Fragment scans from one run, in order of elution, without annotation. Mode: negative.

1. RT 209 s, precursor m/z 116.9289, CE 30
 ProductMz  INTENSITY
---------------------
    73.030          2
    99.926          2
   116.929        100

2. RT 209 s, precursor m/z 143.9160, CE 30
 ProductMz  INTENSITY
---------------------
    42.180          5
    51.990          5
    99.926        100
   143.916         26

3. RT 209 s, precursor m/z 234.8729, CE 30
 ProductMz  INTENSITY
---------------------
    59.692         30
    63.981         35
    79.401         33
    91.558         32
   175.461         33
   205.563         30
   211.583         34
   213.979         36
   234.873        100

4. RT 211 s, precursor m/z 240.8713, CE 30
 ProductMz  INTENSITY
---------------------
    88.074         17
   149.921         18
   240.871        100

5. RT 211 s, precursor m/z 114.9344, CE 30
 ProductMz  INTENSITY
---------------------
    42.644         11
    49.875         11
    80.474         11
   114.934        100

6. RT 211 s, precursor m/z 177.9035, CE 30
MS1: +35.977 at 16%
 ProductMz  INTENSITY
---------------------
    41.740         26
    47.378         28
    49.918         27
    80.672         28
    82.882         29
    92.838         25
   121.169         31
   177.904        100

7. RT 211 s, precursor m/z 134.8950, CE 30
 ProductMz  INTENSITY
---------------------
    82.095          1
    97.029          1
    98.911          1
   134.895        100

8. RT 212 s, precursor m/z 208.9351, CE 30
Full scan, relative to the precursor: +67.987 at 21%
 ProductMz  INTENSITY
---------------------
    47.026         64
   101.030        100
   139.929         72
   141.889         75

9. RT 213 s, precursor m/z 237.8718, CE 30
 ProductMz  INTENSITY
---------------------
    65.938         33
   105.102         26
   237.873        100

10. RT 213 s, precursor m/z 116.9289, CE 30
 ProductMz  INTENSITY
---------------------
    73.030          2
    99.926          2
   116.929        100

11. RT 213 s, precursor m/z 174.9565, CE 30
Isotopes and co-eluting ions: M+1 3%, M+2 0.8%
 ProductMz  INTENSITY
---------------------
    44.998         25
    77.054          4
   112.050          4
   118.967         12
   146.962        100
   174.957          9

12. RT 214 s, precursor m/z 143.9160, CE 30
 ProductMz  INTENSITY
---------------------
    59.990          5
    94.887          5
    99.926        100
   143.916         19

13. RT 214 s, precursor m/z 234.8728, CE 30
 ProductMz  INTENSITY
---------------------
    79.186         33
    82.203         26
    89.557         27
   137.406         27
   180.892         24
   186.226         26
   234.873        100

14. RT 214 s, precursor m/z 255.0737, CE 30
 ProductMz  INTENSITY
---------------------
    57.294         87
    62.390        100
    63.391         87
    64.979         82
    78.262        100
    97.530         86
   151.189         97

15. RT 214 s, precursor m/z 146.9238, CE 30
 ProductMz  INTENSITY
---------------------
    44.998         52
    46.955         34
    50.049         38
    56.962         38
   102.934        100
   118.967         96

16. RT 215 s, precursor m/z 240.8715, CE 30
 ProductMz  INTENSITY
---------------------
    71.995         15
   153.823         17
   170.159         16
   240.872        100

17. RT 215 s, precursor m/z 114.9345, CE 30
 ProductMz  INTENSITY
---------------------
    42.129         10
    42.542         10
    56.517         10
    77.408         12
    97.026         11
   113.099         11
   114.934        100

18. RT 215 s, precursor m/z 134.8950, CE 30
 ProductMz  INTENSITY
---------------------
    92.025          1
   134.895        100

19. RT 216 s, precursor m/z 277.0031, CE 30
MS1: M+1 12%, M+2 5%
 ProductMz  INTENSITY
---------------------
    50.415         10
   110.341         11
   184.357         13
   197.046        100

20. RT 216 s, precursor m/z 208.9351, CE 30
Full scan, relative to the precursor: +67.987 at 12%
 ProductMz  INTENSITY
---------------------
    53.362         82
    88.270         95
   117.246        100
   123.879         86

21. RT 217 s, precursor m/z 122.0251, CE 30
 ProductMz  INTENSITY
---------------------
    57.899         16
   114.146         18
   122.025        100

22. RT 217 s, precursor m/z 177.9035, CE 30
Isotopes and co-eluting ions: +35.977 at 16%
 ProductMz  INTENSITY
---------------------
    45.916         25
    60.945         29
    78.001         28
   177.904        100

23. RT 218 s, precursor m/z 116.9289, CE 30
 ProductMz  INTENSITY
---------------------
    73.030          2
    99.926          2
   116.929        100

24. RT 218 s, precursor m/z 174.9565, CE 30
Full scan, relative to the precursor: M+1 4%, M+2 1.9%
 ProductMz  INTENSITY
---------------------
    44.998         26
    50.942          4
   112.050          6
   118.967         12
   137.863          5
   146.962        100
   174.957         10

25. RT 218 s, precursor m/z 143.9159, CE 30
 ProductMz  INTENSITY
---------------------
    53.558          5
    57.358          6
    88.189          5
    94.899          5
    99.926        100
   112.618          6
   123.651          5
   130.506          5
   143.916         23

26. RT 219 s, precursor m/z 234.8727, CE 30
 ProductMz  INTENSITY
---------------------
    58.518         38
    76.232         41
   203.485         42
   216.861         54
   234.874        100

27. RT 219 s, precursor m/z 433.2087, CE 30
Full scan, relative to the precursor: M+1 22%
 ProductMz  INTENSITY
---------------------
    52.762         83
    53.116         88
    64.393         93
    88.465         83
   169.291         80
   188.595        100
   327.119         84

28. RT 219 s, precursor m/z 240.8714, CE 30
 ProductMz  INTENSITY
---------------------
    79.637         21
   105.996         18
   240.870        100

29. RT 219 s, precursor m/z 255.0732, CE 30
 ProductMz  INTENSITY
---------------------
    83.123        100
   135.881        100
   223.701         97

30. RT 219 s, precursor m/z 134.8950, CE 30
 ProductMz  INTENSITY
---------------------
    62.978          1
   119.144          1
   134.895        100

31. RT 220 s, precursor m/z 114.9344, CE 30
 ProductMz  INTENSITY
---------------------
    71.014         11
   107.074          8
   114.935        100

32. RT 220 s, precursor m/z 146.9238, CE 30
 ProductMz  INTENSITY
---------------------
    44.998         42
   102.934        100
   118.967         94
   128.887         36

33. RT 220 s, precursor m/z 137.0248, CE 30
 ProductMz  INTENSITY
---------------------
    93.035         28
   137.025        100

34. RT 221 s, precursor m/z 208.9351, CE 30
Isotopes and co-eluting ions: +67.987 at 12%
 ProductMz  INTENSITY
---------------------
    56.238         80
    85.070         98
    90.783        100
   113.937         82

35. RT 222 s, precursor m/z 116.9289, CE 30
 ProductMz  INTENSITY
---------------------
    73.030          2
    99.926          2
   116.929        100

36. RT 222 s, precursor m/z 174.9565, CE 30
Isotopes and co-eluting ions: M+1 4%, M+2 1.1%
 ProductMz  INTENSITY
---------------------
    44.998         18
    71.897          4
    71.969          4
   112.048          7
   118.967          8
   130.059          4
   146.962        100
   174.957          8

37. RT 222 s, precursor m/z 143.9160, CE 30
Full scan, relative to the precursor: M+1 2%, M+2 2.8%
 ProductMz  INTENSITY
---------------------
    40.887          4
    57.518          5
    61.800          4
    99.926        100
   143.916         28

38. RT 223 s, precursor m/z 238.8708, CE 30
 ProductMz  INTENSITY
---------------------
    81.248         23
   136.778         25
   194.907         43
   238.871        100

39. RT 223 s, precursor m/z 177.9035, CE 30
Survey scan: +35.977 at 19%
 ProductMz  INTENSITY
---------------------
    43.507         37
    71.192         39
    79.386         46
    81.141         37
    84.368         42
    97.526         35
   177.905        100

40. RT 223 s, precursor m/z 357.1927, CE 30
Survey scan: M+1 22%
 ProductMz  INTENSITY
---------------------
    70.092        100
    80.963         82
    94.942         82
   100.884         85
   101.857         89
   118.064         90
   142.100         88
   157.069         87
   179.142         83
   182.964         82

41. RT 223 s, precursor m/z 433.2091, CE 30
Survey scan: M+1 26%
 ProductMz  INTENSITY
---------------------
    50.441         85
    56.198         73
    59.440         75
    70.521         77
   133.817         83
   145.020        100
   193.682         86
   293.577         88

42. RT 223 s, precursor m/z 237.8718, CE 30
 ProductMz  INTENSITY
---------------------
    84.934         28
    91.270         27
    94.675         31
   130.689         33
   136.005         28
   237.872        100

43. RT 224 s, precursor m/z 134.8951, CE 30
 ProductMz  INTENSITY
---------------------
   134.048          9
   134.866          4
   134.895        100
   135.032          4
   135.045          2

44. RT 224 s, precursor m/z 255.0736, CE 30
 ProductMz  INTENSITY
---------------------
    64.888         85
    81.910         93
   135.010        100
   183.977         97

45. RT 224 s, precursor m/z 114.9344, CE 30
 ProductMz  INTENSITY
---------------------
    69.008          8
    71.014         12
   114.934        100

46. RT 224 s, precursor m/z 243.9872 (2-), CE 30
 ProductMz  INTENSITY
---------------------
    79.958         24
   154.948          7
   164.030         11
   188.985         34
   196.497        100
   196.999         12
   204.009         42
   204.511          7
   313.036          6
   328.061         24

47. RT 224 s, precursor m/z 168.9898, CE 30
 ProductMz  INTENSITY
---------------------
    47.050         23
    59.985         23
    77.105         25
   125.025        100

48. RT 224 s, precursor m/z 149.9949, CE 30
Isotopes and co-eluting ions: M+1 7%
 ProductMz  INTENSITY
---------------------
    41.999         79
    45.032         72
    49.045         73
    64.087         72
    97.004         69
   149.997        100

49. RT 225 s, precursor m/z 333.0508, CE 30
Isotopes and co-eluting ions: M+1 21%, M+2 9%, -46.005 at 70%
 ProductMz  INTENSITY
---------------------
    50.124         63
    72.372         73
    88.757         69
   124.582         71
   154.948        100
   211.747         53
   286.188         64

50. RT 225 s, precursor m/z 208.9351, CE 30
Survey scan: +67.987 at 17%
 ProductMz  INTENSITY
---------------------
    54.107         95
    55.742        100
    77.793         82
   160.470         92

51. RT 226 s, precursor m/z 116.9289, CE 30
 ProductMz  INTENSITY
---------------------
    73.030          2
    99.926          2
   116.929        100

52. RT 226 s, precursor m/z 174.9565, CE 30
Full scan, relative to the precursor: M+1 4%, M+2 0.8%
 ProductMz  INTENSITY
---------------------
    44.998         29
    64.900          4
   102.966          4
   112.049          7
   118.967          8
   130.060          7
   146.962        100
   174.956          9

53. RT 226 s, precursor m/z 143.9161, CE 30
 ProductMz  INTENSITY
---------------------
    50.218          5
    72.347          6
    99.926        100
   125.696          5
   142.322          5
   143.916         30

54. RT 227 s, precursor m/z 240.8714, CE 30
 ProductMz  INTENSITY
---------------------
    93.093         19
   142.178         23
   240.871        100

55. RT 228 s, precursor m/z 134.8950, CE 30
 ProductMz  INTENSITY
---------------------
    63.087          1
    92.026          1
   134.895        100

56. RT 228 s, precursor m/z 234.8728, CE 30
 ProductMz  INTENSITY
---------------------
    54.613         26
    88.202         28
   191.198         29
   192.413         30
   234.874        100

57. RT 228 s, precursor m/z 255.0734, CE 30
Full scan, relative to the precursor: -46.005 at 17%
 ProductMz  INTENSITY
---------------------
    53.621         77
    59.807         69
    76.680         70
   120.587        100

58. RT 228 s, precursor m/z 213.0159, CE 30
 ProductMz  INTENSITY
---------------------
    70.920         54
    82.896         52
   197.992        100
   213.015         86

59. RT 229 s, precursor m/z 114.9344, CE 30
 ProductMz  INTENSITY
---------------------
    71.014          8
    96.131          7
   114.935        100

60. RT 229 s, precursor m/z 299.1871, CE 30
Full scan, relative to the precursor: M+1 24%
 ProductMz  INTENSITY
---------------------
   145.909         30
   292.366         30
   299.188        100

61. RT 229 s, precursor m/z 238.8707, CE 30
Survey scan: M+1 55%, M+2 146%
 ProductMz  INTENSITY
---------------------
    51.544         31
   103.036         28
   195.212         30
   238.871        100

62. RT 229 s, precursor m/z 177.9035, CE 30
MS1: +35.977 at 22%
 ProductMz  INTENSITY
---------------------
    73.880         41
   147.174         40
   148.966         42
   177.903        100

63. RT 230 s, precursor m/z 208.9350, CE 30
 ProductMz  INTENSITY
---------------------
    53.510        100
    99.794         85

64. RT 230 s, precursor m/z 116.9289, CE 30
 ProductMz  INTENSITY
---------------------
    73.030          2
    99.926          2
   116.929        100

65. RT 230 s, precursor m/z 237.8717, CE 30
 ProductMz  INTENSITY
---------------------
    62.949         30
    68.654         28
   237.872        100

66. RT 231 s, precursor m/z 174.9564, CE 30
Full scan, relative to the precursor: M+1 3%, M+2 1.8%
 ProductMz  INTENSITY
---------------------
    44.998         21
    85.030          2
    86.033          2
    86.070          2
   112.049          7
   118.967          8
   130.023          3
   130.059          6
   146.962        100
   174.956          8

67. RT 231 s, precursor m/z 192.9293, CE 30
 ProductMz  INTENSITY
---------------------
    52.159         19
    70.622         22
   174.901        100

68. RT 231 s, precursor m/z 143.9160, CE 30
 ProductMz  INTENSITY
---------------------
    50.949          4
    73.987          5
    99.926        100
   143.916         31

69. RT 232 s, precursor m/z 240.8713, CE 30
 ProductMz  INTENSITY
---------------------
    80.035         15
   114.894         15
   124.100         18
   130.013         19
   134.124         17
   158.959         17
   240.871        100

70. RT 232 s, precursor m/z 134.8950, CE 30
 ProductMz  INTENSITY
---------------------
   134.048          9
   134.868          5
   134.895        100
   134.937          1
   135.032          4
   135.046          2

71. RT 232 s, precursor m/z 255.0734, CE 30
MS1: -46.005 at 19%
 ProductMz  INTENSITY
---------------------
    55.910         46
   119.051         93
   135.009         78
   153.020        100
   237.871         89

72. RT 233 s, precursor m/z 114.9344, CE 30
 ProductMz  INTENSITY
---------------------
    69.507         10
    71.014         11
    80.321          9
    84.064          9
   110.783         10
   114.934        100

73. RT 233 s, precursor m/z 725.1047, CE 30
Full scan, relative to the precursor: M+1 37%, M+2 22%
 ProductMz  INTENSITY
---------------------
    78.956         13
   116.929        100
   160.950         12
   242.160         13

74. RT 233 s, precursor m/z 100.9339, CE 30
 ProductMz  INTENSITY
---------------------
    57.035         26
    59.014         24
    73.030         82
   100.934        100

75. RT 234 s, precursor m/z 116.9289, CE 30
 ProductMz  INTENSITY
---------------------
    73.030          1
    99.926          2
   116.929        100

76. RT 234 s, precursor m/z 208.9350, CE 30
 ProductMz  INTENSITY
---------------------
    47.689         88
    53.842        100
    68.845         94
   101.822         99
   167.304         99
   189.137         95

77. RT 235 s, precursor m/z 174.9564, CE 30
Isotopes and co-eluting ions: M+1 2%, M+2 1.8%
 ProductMz  INTENSITY
---------------------
    44.998         21
    85.030          3
   112.049          6
   118.967          7
   129.056          3
   130.024          3
   130.060          8
   146.962        100
   156.945          2
   174.957          8

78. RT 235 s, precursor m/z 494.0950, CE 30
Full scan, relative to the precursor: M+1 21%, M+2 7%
 ProductMz  INTENSITY
---------------------
    61.989         51
    75.002         52
    98.124         55
   311.060        100
   403.799         56

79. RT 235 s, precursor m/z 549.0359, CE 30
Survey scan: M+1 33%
 ProductMz  INTENSITY
---------------------
    66.644         99
    85.128         93
   107.700         95
   141.004        100
   144.734        100
   188.638         96
   222.456         89
   265.293        100

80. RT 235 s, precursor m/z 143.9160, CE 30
 ProductMz  INTENSITY
---------------------
    99.926        100
   105.072          5
   113.869          6
   143.916         28

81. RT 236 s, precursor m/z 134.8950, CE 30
 ProductMz  INTENSITY
---------------------
    40.903          1
    75.927          1
    92.026          1
   134.895        100

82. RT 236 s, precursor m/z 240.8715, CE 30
 ProductMz  INTENSITY
---------------------
    50.341         24
    53.014         27
    94.625         22
   240.872        100

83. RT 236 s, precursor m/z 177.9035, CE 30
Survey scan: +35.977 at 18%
 ProductMz  INTENSITY
---------------------
    52.649         31
    56.555         34
    86.425         35
    99.497         32
   177.903        100

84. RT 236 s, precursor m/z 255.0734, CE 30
 ProductMz  INTENSITY
---------------------
    85.879         49
    98.025         60
    99.876         46
   119.051         61
   135.009         93
   153.019         79
   237.871        100

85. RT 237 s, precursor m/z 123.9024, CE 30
 ProductMz  INTENSITY
---------------------
    42.922         10
    44.617         13
    60.780         11
   123.903        100

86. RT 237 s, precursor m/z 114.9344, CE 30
 ProductMz  INTENSITY
---------------------
    53.091          8
    61.352          8
    78.679          7
    80.049          8
    97.931          9
   114.934        100

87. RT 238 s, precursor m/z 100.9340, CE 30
 ProductMz  INTENSITY
---------------------
    57.035         23
    59.014         26
    71.099         13
    73.030         58
   100.934        100

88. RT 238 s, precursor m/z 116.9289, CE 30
 ProductMz  INTENSITY
---------------------
    73.030          2
    99.926          2
   116.929        100

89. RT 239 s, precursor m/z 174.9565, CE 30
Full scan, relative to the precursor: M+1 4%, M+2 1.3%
 ProductMz  INTENSITY
---------------------
    44.998         20
    59.014          2
    85.030          2
    86.033          2
   112.049          7
   118.966          9
   130.023          3
   130.059          6
   146.962        100
   174.957          8

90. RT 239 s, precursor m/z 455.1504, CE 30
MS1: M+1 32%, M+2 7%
 ProductMz  INTENSITY
---------------------
   100.934        100
   149.081         47
   205.150         45
   229.130         48
   314.118         46
   318.787         43
   412.466         43

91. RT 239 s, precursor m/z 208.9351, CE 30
 ProductMz  INTENSITY
---------------------
    57.428         86
    90.154         96
   109.896        100
   119.265        100
   124.176         90
   146.665         95

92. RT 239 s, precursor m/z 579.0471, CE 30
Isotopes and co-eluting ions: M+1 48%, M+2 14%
 ProductMz  INTENSITY
---------------------
   139.595         79
   146.681        100
   177.076         85
   213.878         94

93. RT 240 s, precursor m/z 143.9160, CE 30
 ProductMz  INTENSITY
---------------------
    59.014          1
    92.996          1
    99.903          1
    99.926        100
   100.926          2
   100.934          1
   143.916         28

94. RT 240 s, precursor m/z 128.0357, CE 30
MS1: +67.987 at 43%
 ProductMz  INTENSITY
---------------------
    99.012         17
   128.036        100

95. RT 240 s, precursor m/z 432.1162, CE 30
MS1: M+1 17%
 ProductMz  INTENSITY
---------------------
    63.039         71
   137.817         79
   185.975        100
   187.098         86
   290.200         90
   353.158         82

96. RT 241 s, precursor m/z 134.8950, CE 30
 ProductMz  INTENSITY
---------------------
   134.048          8
   134.867          7
   134.895        100
   135.032          3
   135.046          2

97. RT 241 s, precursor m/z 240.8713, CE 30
 ProductMz  INTENSITY
---------------------
    60.673         22
    64.023         22
   240.872        100

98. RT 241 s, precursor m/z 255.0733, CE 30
 ProductMz  INTENSITY
---------------------
    65.567         89
    99.199         98
   159.888        100

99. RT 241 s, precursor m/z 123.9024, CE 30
 ProductMz  INTENSITY
---------------------
    64.332         10
    78.538         10
    89.566          9
    94.030         11
   123.903        100

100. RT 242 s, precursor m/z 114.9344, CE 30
 ProductMz  INTENSITY
---------------------
    48.433          7
    48.471          6
    56.679          6
   114.934        100

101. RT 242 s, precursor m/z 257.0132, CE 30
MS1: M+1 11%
 ProductMz  INTENSITY
---------------------
    65.789         17
    68.200         19
   110.791         20
   177.056        100
   228.665         17

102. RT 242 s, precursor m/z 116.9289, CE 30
 ProductMz  INTENSITY
---------------------
    73.030          1
    99.926          2
   116.929        100

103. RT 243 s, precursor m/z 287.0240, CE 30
 ProductMz  INTENSITY
---------------------
    53.896          3
   149.063          4
   154.948        100
   155.946          3
   172.960          3
   192.044         14
   207.067         65
   207.089          6
   269.036          4
   287.023          4

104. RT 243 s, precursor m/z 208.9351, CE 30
 ProductMz  INTENSITY
---------------------
    47.096        100
    57.496         93
    70.190         98
   113.436         93

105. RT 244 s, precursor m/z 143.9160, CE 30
 ProductMz  INTENSITY
---------------------
    71.014          1
    99.046          1
    99.926        100
   100.078          1
   100.926          3
   100.934          1
   143.916         28

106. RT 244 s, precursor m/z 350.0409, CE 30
 ProductMz  INTENSITY
---------------------
    55.235         84
   110.105         72
   116.929         89
   216.945        100

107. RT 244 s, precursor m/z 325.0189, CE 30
 ProductMz  INTENSITY
---------------------
    66.984         28
    88.102         27
   109.617         28
   125.262         26
   151.468         28
   238.630         27
   289.183        100

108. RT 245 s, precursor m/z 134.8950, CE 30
 ProductMz  INTENSITY
---------------------
    93.035          1
   107.037          1
   134.895        100

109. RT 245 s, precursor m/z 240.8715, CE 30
 ProductMz  INTENSITY
---------------------
    78.339         25
   147.334         30
   160.057         25
   166.355         26
   173.392         30
   199.882         33
   240.871        100

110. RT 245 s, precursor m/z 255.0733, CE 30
 ProductMz  INTENSITY
---------------------
    68.093         30
   119.051        100
   127.077         32
   135.009         61
   153.020         51
   159.854         30
   235.945         30
   237.870         84

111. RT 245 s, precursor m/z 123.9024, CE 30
 ProductMz  INTENSITY
---------------------
    86.094          8
    94.031         10
   123.902        100

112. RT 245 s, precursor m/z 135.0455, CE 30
 ProductMz  INTENSITY
---------------------
    93.035          4
   135.046        100

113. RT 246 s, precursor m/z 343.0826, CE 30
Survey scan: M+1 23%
 ProductMz  INTENSITY
---------------------
   153.958         31
   328.061        100
   343.084         91

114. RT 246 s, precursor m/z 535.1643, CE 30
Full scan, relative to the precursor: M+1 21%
 ProductMz  INTENSITY
---------------------
    68.926         35
   120.955         37
   146.103         36
   339.199         34
   449.165         65
   469.395         45
   491.179         50
   493.160        100
   535.161         92

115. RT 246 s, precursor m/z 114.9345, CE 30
 ProductMz  INTENSITY
---------------------
    42.258          5
    45.417          5
    48.444          6
    50.571          6
    53.257          6
    71.014          7
   114.935        100

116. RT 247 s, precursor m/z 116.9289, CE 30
 ProductMz  INTENSITY
---------------------
    73.030          1
    99.926          2
   116.929        100

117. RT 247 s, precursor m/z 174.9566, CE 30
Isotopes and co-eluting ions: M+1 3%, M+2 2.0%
 ProductMz  INTENSITY
---------------------
    44.998         24
   112.048          7
   118.967          7
   130.059          8
   146.962        100
   174.956          8

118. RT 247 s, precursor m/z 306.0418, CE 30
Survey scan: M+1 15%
 ProductMz  INTENSITY
---------------------
    50.564         19
    51.701         19
    59.441         18
    76.476         17
    96.396         18
   193.325         20
   195.219         17
   262.052        100

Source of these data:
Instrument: Thermo Orbitrap Exploris 120
Preparation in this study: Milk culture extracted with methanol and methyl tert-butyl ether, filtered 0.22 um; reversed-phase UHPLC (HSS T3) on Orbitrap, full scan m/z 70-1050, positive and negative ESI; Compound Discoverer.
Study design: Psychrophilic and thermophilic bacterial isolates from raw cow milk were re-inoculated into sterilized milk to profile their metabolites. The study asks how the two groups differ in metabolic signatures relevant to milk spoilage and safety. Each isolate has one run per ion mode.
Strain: isolate CR2
Method: negative ion mode
Material: sterilized milk culture
Group: thermophile
Treatment: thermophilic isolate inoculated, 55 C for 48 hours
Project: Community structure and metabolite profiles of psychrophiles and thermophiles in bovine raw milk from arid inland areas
